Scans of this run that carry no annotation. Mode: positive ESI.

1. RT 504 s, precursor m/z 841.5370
strong (>30%): 841.5392
medium (5-30%): 497.2690 495.2560 527.2855 369.2998 820.5637
weak (<5%): 365.1345 498.2761 149.0585 177.1136 496.2533 445.3210 277.2116 489.3323 839.5561 184.0754 370.2962 455.8805 631.4368 839.5380 311.1669 523.2841 393.2195 775.4691 529.3078 551.2896 259.2073 616.4418

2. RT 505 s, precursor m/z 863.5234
strong (>30%): 863.5225
weak (<5%): 211.1345 337.1036 369.2944 166.0937 549.2606 188.1103 291.2434 338.1426 221.0860 347.3274 454.3438 199.1001 254.1402 289.2169 327.2196 91.0560 341.2017 551.3169 723.4274 861.4909 159.0976 349.8860 829.3391 553.3386 860.6568 617.3400 805.4889

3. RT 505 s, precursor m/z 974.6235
strong (>30%): 974.6204 497.2673
medium (5-30%): 498.2748 953.6398 971.6204 499.2557 526.4965 971.4721 357.4031 385.2170 615.4379 499.3637 499.4030 585.2617 907.6137
weak (<5%): 424.8103 607.0609 533.3556 489.3434 954.6564 361.2180 503.3077 680.9002 545.3388 736.6461 328.6796 364.2595 403.1778

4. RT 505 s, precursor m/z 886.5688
strong (>30%): 886.5654
medium (5-30%): 533.3742 571.3069 227.1317 883.5665 367.1151 501.3477 413.3828 413.3276 493.3250 373.0324 884.5279 865.5737 455.1594 445.3050 543.2745
weak (<5%): 639.3397 311.1423 131.0930 87.0443 261.1739 608.3600 549.2996 489.3446 455.2750 819.4843 425.3315 490.3289

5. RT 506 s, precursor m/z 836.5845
strong (>30%): 819.5565 365.1332 495.2561 820.5577
medium (5-30%): 273.2442 496.2533 229.2139 177.1112 821.5666 415.2525 497.2660 365.1995 231.0581 822.5577 833.4713 834.5345 124.9989 141.1589 498.2807 227.1269 371.2211 441.2598 213.0531 393.1929 521.3134 315.1160 257.0891 167.0843

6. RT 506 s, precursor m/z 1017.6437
strong (>30%): 1017.6478 996.6558
medium (5-30%): 1014.4985 1015.5135 1013.4974 997.6635 221.1397 399.2441 505.9337 1014.6016 545.3561 995.6838 501.6577 141.1632 615.4175 548.3315 541.2952 694.3213 579.7969 119.0931 605.4664 1015.6255 606.3199 537.2876
weak (<5%): 609.7996 717.3400 570.2621 397.2614

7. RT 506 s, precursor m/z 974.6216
strong (>30%): 974.6207
medium (5-30%): 133.0848 497.2797 953.6342 177.1061 367.1141 628.9258 508.2751 346.2003 335.1747 955.6486 283.1453 252.1425 529.6027 351.2722 589.7986 461.3051 445.3175 533.3608
weak (<5%): 970.6368 383.2886 459.2655 374.2118 849.4359 313.2532 181.1197 325.2032 424.7770

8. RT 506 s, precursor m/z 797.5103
strong (>30%): 797.5128
medium (5-30%): 495.2551 337.1054 325.1925 497.2625
weak (<5%): 481.2467 165.0973 365.1506 795.5099 149.0601 233.1586 479.2740 451.3155 411.3522 249.0977 326.2026 489.3384 91.0570 445.3169 480.1409 299.1428 196.0886 596.3196 163.0305 738.4603 507.2748 567.3828 776.5336

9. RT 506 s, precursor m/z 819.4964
strong (>30%): 819.4984
medium (5-30%): 221.1426 365.1296 184.0761 283.1698 477.3445 817.4371 375.1511 105.0308 87.0412
weak (<5%): 300.1825 223.0966 245.0259 439.3677 237.1269 226.9464 508.9218 403.4485 399.2326 133.1013 497.2729 401.2195 575.2612 558.3512 657.3742 503.3151 177.1142 367.1366

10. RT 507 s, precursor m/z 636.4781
strong (>30%): 337.1040 325.1976
medium (5-30%): 233.1747 175.1316 117.0912 291.2164 326.2019 411.3619 633.4485 634.4504 338.1050 262.1999 251.1868 634.4891 133.0849
weak (<5%): 244.1616 283.1708 523.3834 273.1872 349.2585 197.1097 93.0881 634.3466 310.1959 389.2445 315.1718 395.3641 159.1436

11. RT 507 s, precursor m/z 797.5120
strong (>30%): 797.5161
medium (5-30%): 325.1954 495.2562 337.1098 496.2647 795.5378 467.3751
weak (<5%): 411.1317 552.2957 369.2970 177.1217 175.1349 776.5183 166.0872 751.5297 794.5767 793.5063 427.3023 155.1026 216.7836 451.2630 795.2305 334.2004 483.3875 795.4794 296.8645 794.5197 203.1814

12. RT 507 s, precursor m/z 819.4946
strong (>30%): 819.4949
medium (5-30%): 365.1332 149.0590
weak (<5%): 171.1028 817.5421 815.4568 337.1021 291.2285 307.2036 817.5085 305.2193 247.2057 366.1323 395.2263 177.1040 395.0180 624.4163 184.0738 365.1001 509.2703 211.0920 340.2349 133.0902 306.8553 179.1039 333.2235 816.5127 89.0586

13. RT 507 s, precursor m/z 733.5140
strong (>30%): 731.4586 177.1120 337.0987 133.0843 733.5234 277.2162 615.4221 365.1381
medium (5-30%): 184.0745 421.1963 417.2933 495.2549 554.4326 227.1248 261.1102 221.1344 419.3064 730.5612 338.1094 496.2494 416.2382 730.4573 523.2976 570.4802 111.1205 409.3405 228.1227 717.4059

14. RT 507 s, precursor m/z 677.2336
strong (>30%): 365.1348 337.1042
medium (5-30%): 677.2321 514.4059 366.1432 512.4310 515.4093
weak (<5%): 457.1254 497.4030 513.4350 176.0887 675.4433 138.0899 158.0797 338.1050 105.0349 149.0597

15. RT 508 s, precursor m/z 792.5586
strong (>30%): 337.1014 775.5311 776.5341 477.3346
medium (5-30%): 338.1061 415.2454 365.1350 141.1611 635.3662 187.0411 371.2201 789.5289 459.2668 790.5204 124.9990 185.1881 133.0869 89.0578 257.0798 300.2926 338.2772 745.5143 449.3068 788.5287 399.2139 149.0592 221.1357 567.3912

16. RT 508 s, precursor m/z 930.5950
strong (>30%): 930.5978
medium (5-30%): 337.1075 928.4792 927.4358 927.4790 927.5443 615.2845 494.4451 531.3580 928.5440
weak (<5%): 587.2784 338.1063 909.6120 323.0814 429.3681 510.8642 531.3909 489.3431 230.2189 745.3691 477.3422 498.2737 573.3258 101.0204 250.1741 393.7196 927.0573 928.6026

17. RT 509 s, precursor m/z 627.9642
strong (>30%): 325.1953 233.1707 326.2019 117.0942
medium (5-30%): 175.1338 337.1094 133.0840 291.2161 189.1103 295.2202 125.1032 439.3161 176.1324 327.1946 625.3976 293.2171 411.3681 333.2705 273.2037 626.4265 262.9899 407.3048 269.1036 145.0487 393.3492 394.3487 178.1652 182.0948

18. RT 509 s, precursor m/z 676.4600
strong (>30%): 365.1341 337.1016
medium (5-30%): 514.4110 512.4280 366.1363 515.4111 674.4793 338.1034
weak (<5%): 494.4191 513.4302 163.0723 133.0837 615.4279 673.4663

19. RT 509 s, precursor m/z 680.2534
strong (>30%): 365.1335 337.1022 366.1385
medium (5-30%): 677.2304 678.2394 338.1062 514.4135
weak (<5%): 678.4678 367.1375

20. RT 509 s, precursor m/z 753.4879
strong (>30%): 753.4848
medium (5-30%): 445.3182 184.0757 337.1003 365.1352 367.1205
weak (<5%): 133.0854 326.1997 750.5314 751.5165 437.2708 292.2605 171.0682 450.2963 717.4579 221.1329 303.2180 523.3589 293.1515 164.9282 695.4728 489.3315 569.4937 401.2867 163.0733 293.2062 219.0975 749.5447

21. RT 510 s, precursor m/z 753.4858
strong (>30%): 753.4844
medium (5-30%): 445.3096 451.2625 401.2824 323.0821
weak (<5%): 337.1075 184.0728 451.3156 521.3456 368.1157 178.1235 149.0596 81.0344 253.1431 177.1138 749.8322 237.1253 367.1110 193.1219 602.3072 751.4238 402.2989 149.0956 107.0831 749.4890 215.1259 237.1019 564.3516

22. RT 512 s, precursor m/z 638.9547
strong (>30%): 325.1964 337.1033 117.0905 175.1331 233.1736 291.2157 389.2502 637.3023
medium (5-30%): 186.1232 447.2949 395.3639 157.1179 411.3591 234.1763 157.1059 505.3473 563.3801 371.2401 367.2659 599.4426 412.3614 115.0731 87.0435 637.3959 302.2105 101.0981 621.4299 99.0794

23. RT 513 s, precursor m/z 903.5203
strong (>30%): 601.3094 602.3101
medium (5-30%): 603.3099

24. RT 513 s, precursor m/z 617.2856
strong (>30%): 617.2830 615.4283
medium (5-30%): 351.1413 561.2285 614.4283 203.0512 203.0163 186.1185 119.0876 319.1168 136.0822 559.2262 481.2800 459.2652 505.1707 164.1090 141.1687 135.1043 458.2045 167.0737 115.0794 164.9242 389.1477 397.3914 217.0846 311.2907 527.3118 193.0820

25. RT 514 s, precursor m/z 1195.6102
strong (>30%): 617.2847 618.2864
medium (5-30%): 601.3104 619.2928 602.3129
weak (<5%): 579.3231

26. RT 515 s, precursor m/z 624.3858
strong (>30%): 262.9946 180.9875 133.0864
medium (5-30%): 319.0546 621.4058 235.0017 393.1312 449.1887 133.0711 375.1186 237.0524 152.9935 622.4100 481.2599 325.1935 264.0018 412.3596 177.1120 199.0058 323.0883 411.3607 393.3477 195.1300 450.2004 213.1100 291.0569 507.2643 209.1165

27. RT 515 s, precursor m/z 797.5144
strong (>30%): 481.2766 797.5123 337.1028
medium (5-30%): 482.2754 323.0846 445.3087 338.1041 483.2758 217.1079 795.5206 367.1085 601.3158
weak (<5%): 401.2806 483.3788

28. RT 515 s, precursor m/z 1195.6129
strong (>30%): 617.2918
medium (5-30%): 601.3087 618.2913 602.3109 619.3037
weak (<5%): 595.3204

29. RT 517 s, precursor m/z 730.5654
strong (>30%): 133.0849 730.5645 177.1102 184.0759 89.0590
medium (5-30%): 365.1370 299.2874 727.4546 713.5435 175.0807 714.5377 147.1182 613.4021 229.1377 227.1259 347.1792 117.0890 187.0406 244.2125 262.9933 87.0463 162.9837 283.2776 279.2232 433.2648 117.0709 568.4343 674.4409

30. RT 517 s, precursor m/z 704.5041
strong (>30%): 687.4725 365.1330 688.4805 546.4686
medium (5-30%): 528.4532 366.1378 115.0747 701.4714 117.0897 175.1323 702.4705 233.1765 704.4980 701.4276 163.0729 349.2514 221.1398 245.1352 343.1528 124.0833 415.2397 371.2350 547.3194 277.2190 505.3562 689.4778 506.3310 331.2384

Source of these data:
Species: Homo sapiens
Instrument: maXis
Study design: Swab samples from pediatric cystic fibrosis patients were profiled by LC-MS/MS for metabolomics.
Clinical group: pediatric cystic fibrosis
Method: maXis LC-MS/MS
Dataset: Pediatric CF samples
Repository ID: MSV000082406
